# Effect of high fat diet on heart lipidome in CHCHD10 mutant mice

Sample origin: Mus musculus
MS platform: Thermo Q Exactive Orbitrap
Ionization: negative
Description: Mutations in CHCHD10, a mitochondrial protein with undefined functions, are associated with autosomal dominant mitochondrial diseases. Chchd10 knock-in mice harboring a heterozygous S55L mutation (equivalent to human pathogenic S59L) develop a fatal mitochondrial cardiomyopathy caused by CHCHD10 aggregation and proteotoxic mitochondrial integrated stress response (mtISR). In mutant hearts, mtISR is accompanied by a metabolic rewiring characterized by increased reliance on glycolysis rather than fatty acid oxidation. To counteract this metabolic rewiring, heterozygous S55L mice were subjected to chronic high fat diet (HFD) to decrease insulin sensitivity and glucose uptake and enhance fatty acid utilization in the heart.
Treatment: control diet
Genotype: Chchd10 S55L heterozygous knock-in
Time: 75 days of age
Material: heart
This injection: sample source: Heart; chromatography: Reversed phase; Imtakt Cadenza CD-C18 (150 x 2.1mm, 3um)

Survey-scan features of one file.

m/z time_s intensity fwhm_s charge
297.1527 1168 1.5e5 23 -
890.5322 1168 1.2e5 12 -
271.0458 1168 7.0e4 23 -
1538.1052 1169 5.6e5 10 1
866.5889 1169 5.4e5 22 -
877.5308 1169 3.8e5 12 1
831.5524 1169 3.1e5 8 -
1281.8426 1169 2.3e5 8 1
1512.0994 1169 2.2e5 8 -
850.5115 1169 1.6e5 12 -
898.5118 1169 1.2e5 6 -
1317.8020 1169 1.1e5 7 1
326.1874 1169 1.0e5 15 -
955.6392 1169 1.0e5 5 -
904.5297 1169 1.0e5 7 -
955.4870 1169 9.7e4 6 -
265.1476 1169 6.7e4 12 -
1544.1026 1170 5.3e5 7 1
864.6122 1170 2.6e5 8 1
820.5427 1170 2.2e5 14 -
853.5304 1170 2.0e5 10 -
852.5149 1170 1.9e5 8 -
379.2683 1170 1.8e5 25 -
664.3093 1170 1.5e5 7 -
899.5805 1170 1.4e5 10 -
798.5262 1170 1.2e5 7 -
827.5146 1170 1.1e5 5 -
1575.1217 1170 8.0e4 7 -
1551.1172 1170 7.2e4 6 -
632.8850 1170 7.2e4 8 -
1494.0904 1171 3.4e5 7 1
231.9315 1171 2.9e5 28 -
1207.7158 1171 2.5e5 8 1
890.5916 1171 1.7e5 9 -
736.5705 1171 1.4e5 8 -
937.4800 1171 1.4e5 7 -
848.5444 1171 1.3e5 8 -
1526.1004 1171 1.2e5 5 1
1468.0743 1171 1.0e5 5 1
312.1718 1171 9.0e4 9 -
910.6451 1171 8.3e4 12 -
602.8914 1171 8.2e4 20 1
1444.0721 1171 8.1e4 5 -
667.5173 1171 6.6e4 7 -
481.3323 1171 5.8e4 15 -
816.6111 1173 5.4e5 9 -
1520.1040 1173 4.8e5 7 1
1470.0865 1173 1.7e5 7 1
698.5124 1173 1.1e5 12 -
633.8855 1173 7.8e4 9 -
1452.0788 1174 4.5e5 6 1
813.5400 1174 3.2e5 6 1
1528.1133 1174 2.2e5 7 1
1479.0958 1174 1.9e5 6 -
763.5228 1174 1.1e5 5 -
1502.0959 1175 6.0e5 6 1
1512.1373 1175 4.7e5 6 1
703.5383 1175 4.7e5 7 -
962.6792 1175 3.2e5 10 1
894.6238 1175 2.7e5 8 -
1462.1214 1175 2.5e5 6 1
738.5443 1175 2.5e5 8 1
937.6294 1175 1.5e5 6 -
798.5626 1175 1.4e5 6 -
1563.1516 1175 1.3e5 6 -
1381.8580 1176 6.0e5 9 1
746.5728 1176 3.0e5 9 -
1568.1764 1176 3.0e5 6 1
747.5535 1176 9.5e4 7 -
765.5629 1177 1.6e5 6 -
729.5493 1177 1.6e5 8 -
235.9258 1177 4.8e4 14 -
774.5924 1178 5.5e5 9 -
1556.1590 1178 4.9e5 14 1
1514.1515 1178 4.4e5 11 1
833.2534 1178 3.8e5 8 1
797.5682 1178 2.2e5 11 -
841.6136 1178 1.9e5 10 -
1530.1450 1179 3.7e5 15 1
884.5745 1179 1.8e5 15 -
831.9704 1181 4.7e5 13 2
208.4051 1181 4.3e5 10 -
832.9703 1181 2.8e5 10 2
1019.5393 1181 2.0e5 14 -
208.2796 1181 2.0e5 8 -
1562.1512 1181 1.8e5 8 -
1236.7541 1181 1.5e5 18 -
916.5710 1182 4.1e5 15 1
962.5679 1182 3.8e5 13 1
909.6412 1182 3.5e5 30 -
980.5360 1182 1.9e5 10 -
208.6560 1182 8.0e4 10 -
833.2272 1183 4.5e5 13 1
584.5267 1183 4.3e5 9 -
793.5995 1183 3.8e5 9 -
1355.8424 1183 3.5e5 10 1
1366.9788 1183 2.5e5 133 -
973.6891 1183 2.5e5 14 -
968.5827 1183 2.4e5 29 -
845.6317 1183 1.8e5 14 -
